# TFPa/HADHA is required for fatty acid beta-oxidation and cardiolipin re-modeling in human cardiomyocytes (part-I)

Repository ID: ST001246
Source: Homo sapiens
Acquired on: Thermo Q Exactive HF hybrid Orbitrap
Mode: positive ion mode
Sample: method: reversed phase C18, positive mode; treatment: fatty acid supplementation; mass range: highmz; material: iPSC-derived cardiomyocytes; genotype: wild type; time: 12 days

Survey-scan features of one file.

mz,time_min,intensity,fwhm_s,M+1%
1483.026,9.25,7.6e4,4,-
1580.131,9.25,6.3e4,1,36
1510.471,9.26,3.5e5,7,-
1469.185,9.26,2.7e5,3,-
1452.090,9.26,2.6e5,3,69
1470.125,9.26,1.9e5,3,-
1469.235,9.26,1.8e5,6,88
1528.443,9.26,1.4e5,7,-
1496.199,9.26,1.2e5,4,-
1479.109,9.26,9.6e4,3,63
1536.423,9.26,9.5e4,9,77
1557.417,9.26,9.1e4,4,114
1495.252,9.26,8.7e4,3,-
1300.912,9.26,8.2e4,3,38
1479.225,9.26,8.1e4,4,-
1565.112,9.26,7.9e4,5,84
1587.400,9.26,7.4e4,4,-
1570.422,9.26,7.0e4,8,-
1486.968,9.26,6.6e4,2,-
1566.907,9.26,6.3e4,6,-
1501.094,9.26,5.1e4,6,-
1525.090,9.26,4.6e4,7,140
1469.127,9.27,7.0e4,3,-
1568.921,9.27,6.8e4,6,-
1552.413,9.27,3.9e4,4,-
1482.026,9.27,3.7e5,5,-
1561.432,9.27,1.8e5,6,44
1517.449,9.27,1.8e5,7,-
1511.476,9.27,1.1e5,4,-
1568.413,9.27,8.7e4,6,67
1558.417,9.27,8.5e4,6,-
1536.927,9.27,8.5e4,7,-
1526.432,9.27,8.3e4,5,-
1478.224,9.27,7.3e4,4,-
1558.915,9.27,6.9e4,3,-
1566.410,9.27,6.2e4,3,-
1606.894,9.27,5.9e4,5,-
1567.120,9.27,5.6e4,4,-
1644.373,9.27,4.8e4,3,-
1629.376,9.27,4.5e4,2,-
1625.870,9.27,4.5e4,3,-
1637.370,9.27,4.1e4,7,-
1634.371,9.27,3.9e4,2,99
1561.933,9.28,1.7e5,6,-
1528.938,9.28,1.3e5,6,-
1608.387,9.28,5.9e4,2,-
1592.898,9.28,5.6e4,3,95
1611.398,9.28,4.5e4,2,-
1510.974,9.29,1.8e5,6,-
1559.925,9.29,1.6e5,6,137
1616.382,9.29,5.2e4,4,-
1646.875,9.29,4.7e4,6,-
1626.371,9.29,4.2e4,1,-
1618.386,9.29,9.3e4,4,132
1632.894,9.29,9.0e4,5,-
1665.460,9.29,6.9e4,4,-
1621.899,9.29,5.8e4,2,102
1640.882,9.29,5.2e4,4,84
1613.870,9.29,4.7e4,2,98
1650.871,9.29,4.6e4,4,-
1565.922,9.29,4.4e4,1,-
1594.400,9.29,4.3e4,5,163
1589.410,9.30,1.4e5,7,126
1537.938,9.30,1.4e5,7,105
1529.446,9.30,1.1e5,3,-
1617.890,9.30,1.0e5,9,118
1748.357,9.30,9.2e4,4,129
1599.407,9.30,6.3e4,5,97
1549.918,9.30,6.0e4,5,-
1579.127,9.30,5.2e4,5,-
1690.354,9.30,5.1e4,4,-
1670.893,9.30,4.9e4,3,-
1583.908,9.30,4.7e4,3,-
1675.844,9.30,4.6e4,3,109
1559.420,9.30,4.5e4,4,-
1535.458,9.30,4.4e4,2,-
1540.432,9.30,4.4e4,6,173
1706.827,9.30,4.3e4,3,-
1668.844,9.30,4.2e4,3,-
1607.893,9.30,4.1e4,3,-
1685.351,9.30,3.9e4,3,-
1533.466,9.30,3.3e5,6,-
1530.949,9.30,2.9e5,6,140
1544.460,9.30,2.0e5,5,72
1604.922,9.30,1.7e5,8,-
1574.440,9.30,1.4e5,5,34
1603.420,9.30,1.0e5,6,300
1527.928,9.30,9.5e4,5,-
1597.896,9.30,9.4e4,6,72
1534.964,9.30,7.6e4,4,-
1579.411,9.30,7.1e4,4,73
1647.871,9.30,7.1e4,6,110
1567.411,9.30,6.9e4,4,-
1586.403,9.30,6.6e4,6,157
1645.897,9.30,6.4e4,5,-
1695.821,9.30,6.3e4,7,-
1655.854,9.30,5.5e4,4,102
1550.429,9.30,5.2e4,3,-
1677.346,9.30,5.0e4,5,99
1653.848,9.30,4.8e4,5,-
1609.893,9.30,4.6e4,7,91
1639.370,9.30,4.4e4,1,-
1763.788,9.30,4.1e4,1,-
1687.351,9.30,3.8e4,4,-
1700.846,9.30,3.7e4,1,-
1624.865,9.30,3.6e4,3,-
1698.835,9.30,3.5e4,5,-
1620.891,9.31,7.5e4,5,-
1666.458,9.31,7.3e4,4,108
1562.935,9.31,5.2e4,5,-
1628.380,9.31,4.2e4,4,-
1722.824,9.31,4.1e4,2,-
1709.843,9.31,3.7e4,5,-
1631.898,9.31,7.9e4,6,99
1660.372,9.31,5.4e4,5,-
1662.375,9.31,5.4e4,4,-
1713.807,9.31,4.2e4,4,71
1615.392,9.31,3.7e4,3,117
1600.907,9.32,5.8e4,6,-
1639.878,9.32,5.4e4,7,-
1604.424,9.32,8.6e4,4,43
1633.399,9.32,6.6e4,4,-
1620.389,9.32,6.0e4,7,58
1571.424,9.32,5.0e4,5,70
1775.786,9.32,4.5e4,6,-
1630.384,9.32,4.3e4,3,151
1609.396,9.32,3.9e4,4,-
1716.825,9.32,3.8e4,7,-
1701.846,9.32,3.8e4,5,-
1626.880,9.32,3.5e4,3,-
1601.915,9.32,3.1e5,6,110
1532.960,9.32,2.5e5,6,88
1659.873,9.32,1.5e5,8,118
1534.473,9.32,1.5e5,7,-
1662.878,9.32,1.5e5,6,63
1602.417,9.32,9.1e4,6,-
1572.926,9.32,8.9e4,4,145
1574.934,9.32,8.1e4,6,-
1616.899,9.32,8.1e4,7,-
1717.830,9.32,8.0e4,6,129
1628.922,9.32,7.5e4,4,95
1539.434,9.32,5.3e4,8,162
1746.849,9.32,4.9e4,6,70
1587.929,9.32,4.9e4,3,-
1575.444,9.32,4.9e4,2,-
1654.851,9.32,4.7e4,5,-
1622.910,9.32,4.6e4,3,-
1703.856,9.32,4.5e4,5,-
1671.887,9.32,4.3e4,3,-
1696.825,9.32,4.2e4,7,-
1669.887,9.32,4.2e4,3,-
1581.421,9.32,4.1e4,5,-
1699.838,9.32,4.1e4,6,-
1641.907,9.32,4.0e4,4,126
1665.887,9.32,4.0e4,3,-
1675.361,9.32,3.8e4,2,91
1727.846,9.32,3.7e4,5,75
1704.348,9.32,3.6e4,3,-
1605.915,9.33,8.9e4,7,-
1686.895,9.33,7.9e4,8,-
1644.899,9.33,7.2e4,3,-
1661.377,9.33,6.4e4,4,263
1744.855,9.33,5.5e4,4,-
1690.867,9.33,5.2e4,4,-
1546.458,9.33,5.0e4,3,298
1780.792,9.33,4.8e4,4,-
1645.396,9.33,4.2e4,3,105
1680.853,9.33,4.1e4,4,-
1759.812,9.33,3.9e4,4,-
1673.876,9.33,3.8e4,3,90
1611.935,9.33,3.7e4,4,111
1764.799,9.33,3.7e4,3,-
1734.802,9.33,3.5e4,5,-
1557.446,9.33,4.0e4,2,-
1687.899,9.34,6.5e4,10,-
1685.891,9.34,5.2e4,10,-
1615.422,9.34,3.8e4,3,141
1689.881,9.34,3.6e4,4,-
1546.478,9.35,5.3e4,3,-
1535.483,9.35,4.9e4,5,-
1674.382,9.35,3.5e4,3,-
1570.965,9.35,6.4e4,1,-
1778.789,9.35,5.7e4,5,-
1678.848,9.35,5.5e4,7,63
1691.813,9.35,4.7e4,3,-
1776.792,9.35,4.6e4,6,-
1745.857,9.35,4.3e4,6,-
1779.792,9.36,5.5e4,7,-
1688.887,9.36,4.8e4,6,-
1521.053,9.42,3.0e5,12,74
1527.013,9.42,2.7e5,19,-
1569.978,9.42,1.4e5,9,-
1571.987,9.42,6.9e4,7,36
1627.938,9.42,6.2e4,8,-
1548.998,9.42,1.6e5,9,-
1570.982,9.43,1.2e5,9,-
1550.002,9.43,7.8e4,8,-
1524.070,9.44,3.5e4,15,-
1547.071,9.49,4.5e4,7,-
1471.957,9.51,1.5e5,5,-
1551.902,9.51,4.6e4,7,-
1570.964,9.51,4.4e4,3,-
1756.793,9.51,3.6e4,7,-
1697.835,9.52,5.3e4,9,-
1553.025,9.52,4.7e4,7,-
1575.418,9.52,3.5e4,2,-
1493.943,9.52,1.8e5,7,86
1507.454,9.52,9.6e4,5,-
1423.963,9.52,9.0e4,9,-
1430.003,9.53,2.0e5,6,-
1636.875,9.53,1.2e5,8,108
1401.981,9.53,8.7e4,7,-
1419.007,9.53,7.7e4,7,-
1536.924,9.53,5.9e4,5,95
1484.962,9.53,5.8e4,5,140
1593.895,9.53,5.0e4,3,86
1561.436,9.53,4.0e4,7,-
1590.417,9.53,4.2e4,6,-
1513.935,9.53,9.6e4,7,-
1579.418,9.53,7.6e4,5,-
1402.985,9.53,7.4e4,7,44
1550.933,9.53,6.9e4,4,-
1552.902,9.53,5.0e4,6,-
1548.076,9.53,4.0e4,4,-
1571.884,9.53,4.0e4,5,-
1642.896,9.53,4.0e4,8,-
1568.422,9.53,3.8e4,5,-
1576.410,9.53,3.8e4,3,-
1781.805,9.53,3.8e4,10,-
1548.424,9.53,3.6e4,5,154
1666.879,9.53,3.6e4,3,-
1577.914,9.54,2.9e5,7,104
1635.871,9.54,1.3e5,6,-
1475.051,9.54,9.9e4,5,-
1638.876,9.54,9.8e4,8,77
1506.945,9.54,8.9e4,5,127
1581.927,9.54,8.6e4,8,-
1424.967,9.54,8.2e4,9,-
1491.957,9.54,8.0e4,6,93
1420.011,9.54,6.7e4,7,51
1518.452,9.54,6.2e4,4,-
1545.467,9.54,5.9e4,8,-
1431.006,9.54,5.8e4,6,-
1678.860,9.54,4.4e4,7,-
1536.416,9.54,4.4e4,3,97
1554.906,9.54,4.2e4,3,-
1625.377,9.54,4.2e4,3,-
1603.420,9.54,4.1e4,6,-
1606.385,9.54,4.0e4,3,133
1657.856,9.54,4.0e4,3,-
1565.901,9.54,3.9e4,5,117
1655.838,9.54,3.8e4,3,-
1752.791,9.54,3.8e4,6,117
1496.461,9.55,1.0e5,5,82
1508.461,9.55,9.3e4,6,223
1693.827,9.55,6.2e4,6,115
1528.929,9.55,3.5e4,3,-
1520.460,9.55,2.6e5,5,-
1498.476,9.55,2.5e5,5,53
1516.948,9.55,7.8e4,6,-
1607.900,9.55,7.5e4,4,70
1587.934,9.55,6.8e4,4,71
1572.896,9.55,5.7e4,5,92
1553.904,9.55,5.6e4,6,60
1608.395,9.55,5.4e4,5,97
1698.837,9.55,3.9e4,9,109
1617.400,9.55,3.9e4,5,154
1649.380,9.55,3.9e4,6,-
1459.027,9.55,3.8e4,3,-
1486.976,9.55,3.7e4,5,-
1514.941,9.56,8.2e4,7,-
1650.887,9.56,5.7e4,6,87
1506.456,9.56,5.4e4,6,-
1633.898,9.56,4.6e4,2,-
1495.459,9.56,4.5e4,5,-
1677.861,9.56,4.4e4,4,-
1638.378,9.56,4.3e4,4,-
1542.117,9.56,3.9e4,4,-
1577.412,9.56,3.7e4,5,-
1517.452,9.56,6.3e4,5,-
1595.881,9.56,4.1e4,6,124
1521.465,9.56,1.7e5,6,-
1578.415,9.56,7.6e4,6,-
1589.419,9.56,4.7e4,3,-
1651.386,9.56,4.7e4,7,88
1539.439,9.56,4.5e4,4,-
1564.950,9.56,4.1e4,5,-
1529.939,9.56,4.0e4,4,149
1568.923,9.56,3.6e4,5,-
1679.360,9.56,3.6e4,5,96
1533.969,9.57,2.4e5,6,-
1510.980,9.57,2.4e5,5,111
1512.488,9.57,1.5e5,5,-
1458.025,9.57,1.4e5,6,-
1519.458,9.57,8.3e4,7,-
1590.923,9.57,7.8e4,5,-
1582.935,9.57,7.0e4,8,-
1723.847,9.57,6.2e4,10,66
1500.486,9.57,5.9e4,5,-
1620.400,9.57,5.4e4,5,163
1538.939,9.57,5.0e4,4,-
1648.887,9.57,5.0e4,4,107
1558.931,9.57,4.7e4,5,-
1541.112,9.57,4.6e4,5,-
1596.405,9.57,3.8e4,4,-
1532.965,9.57,1.9e5,6,133
1534.472,9.57,1.7e5,6,-
1551.443,9.57,6.1e4,6,-
1640.892,9.57,5.6e4,8,82
1528.446,9.57,5.1e4,5,63
1780.804,9.57,4.9e4,11,-
1581.428,9.57,4.5e4,7,62
1567.420,9.57,4.1e4,5,-
1664.894,9.58,9.8e4,9,-
1530.458,9.58,7.6e4,6,71
1593.925,9.58,6.1e4,6,-
1487.481,9.58,4.7e4,4,-
1576.938,9.58,4.3e4,2,-
1679.860,9.58,4.3e4,6,85
1609.400,9.58,4.1e4,7,-
1455.110,9.58,3.5e4,2,-
1522.475,9.58,3.1e5,5,127
1511.987,9.58,2.6e5,5,-
1484.043,9.58,1.3e5,5,-
1203.335,9.58,1.2e5,4,-
1205.335,9.58,9.1e4,4,71
1576.457,9.58,8.6e4,6,-
1621.902,9.58,7.1e4,6,-
1597.906,9.58,7.1e4,8,-
1650.384,9.58,6.8e4,5,-
1634.411,9.58,6.7e4,6,80
1630.937,9.58,5.5e4,2,-
1561.941,9.58,9.5e4,7,153
1591.423,9.58,9.5e4,7,141
1687.887,9.58,3.9e4,5,-
1588.422,9.58,3.6e4,5,-
1552.446,9.58,3.5e4,5,-
1544.467,9.59,4.0e4,5,-
1603.931,9.59,2.6e5,8,127
1524.492,9.59,2.1e5,6,-
1534.978,9.59,2.0e5,6,91
1661.888,9.59,1.3e5,9,119
1204.334,9.59,1.2e5,4,-
1563.949,9.59,9.9e4,6,-
1539.955,9.59,9.8e4,7,93
1512.993,9.59,9.1e4,6,-
1532.462,9.59,8.6e4,8,-
1607.938,9.59,8.3e4,5,-
1665.899,9.59,7.7e4,9,67
1574.941,9.59,7.4e4,4,136
1598.912,9.59,6.1e4,7,-
1633.406,9.59,5.5e4,6,111
1606.437,9.59,5.3e4,2,265
1564.449,9.59,5.3e4,6,45
1629.936,9.59,5.1e4,2,-
1600.917,9.59,5.1e4,6,-
1616.887,9.59,4.9e4,5,-
1663.387,9.59,4.9e4,8,-
1572.439,9.59,4.5e4,5,75
1602.420,9.59,4.3e4,6,-
1702.409,9.59,4.3e4,3,-
1569.940,9.59,4.1e4,1,87
1560.468,9.59,4.1e4,3,-
1660.391,9.59,3.9e4,5,-
1700.851,9.59,3.8e4,10,-
1555.128,9.59,3.8e4,6,-
1567.127,9.59,3.6e4,7,112
1546.475,9.59,1.6e5,5,80
1202.335,9.59,9.6e4,4,-
1618.909,9.59,6.4e4,5,-
1513.495,9.59,5.8e4,5,-
1645.914,9.59,5.5e4,5,123
1622.407,9.59,5.5e4,6,108
1610.406,9.59,4.4e4,2,-
1747.870,9.59,4.3e4,7,103
1624.918,9.59,4.0e4,6,-
1541.452,9.59,3.9e4,3,160
1691.877,9.59,3.8e4,2,133
1593.433,9.60,7.2e4,6,77
1677.395,9.60,7.0e4,7,-
1720.848,9.60,6.6e4,11,-
1778.804,9.60,4.8e4,5,107
1705.866,9.60,4.8e4,7,72
1658.870,9.60,4.8e4,7,-
1577.462,9.60,4.3e4,3,-
1643.923,9.60,4.2e4,5,106
1583.435,9.60,3.7e4,3,112
1613.953,9.60,3.7e4,5,84
1609.935,9.60,3.5e4,3,-
1729.865,9.60,3.5e4,2,-
1575.454,9.60,9.1e4,6,-
1687.910,9.60,5.9e4,6,-
1632.939,9.60,4.6e4,4,-
1549.416,9.60,4.3e4,1,-
1601.419,9.60,3.9e4,6,-
1604.432,9.60,7.8e4,6,86
1623.919,9.60,4.1e4,3,-
1560.935,9.60,4.1e4,6,-
1671.912,9.60,3.7e4,2,81
1664.393,9.60,3.7e4,6,-
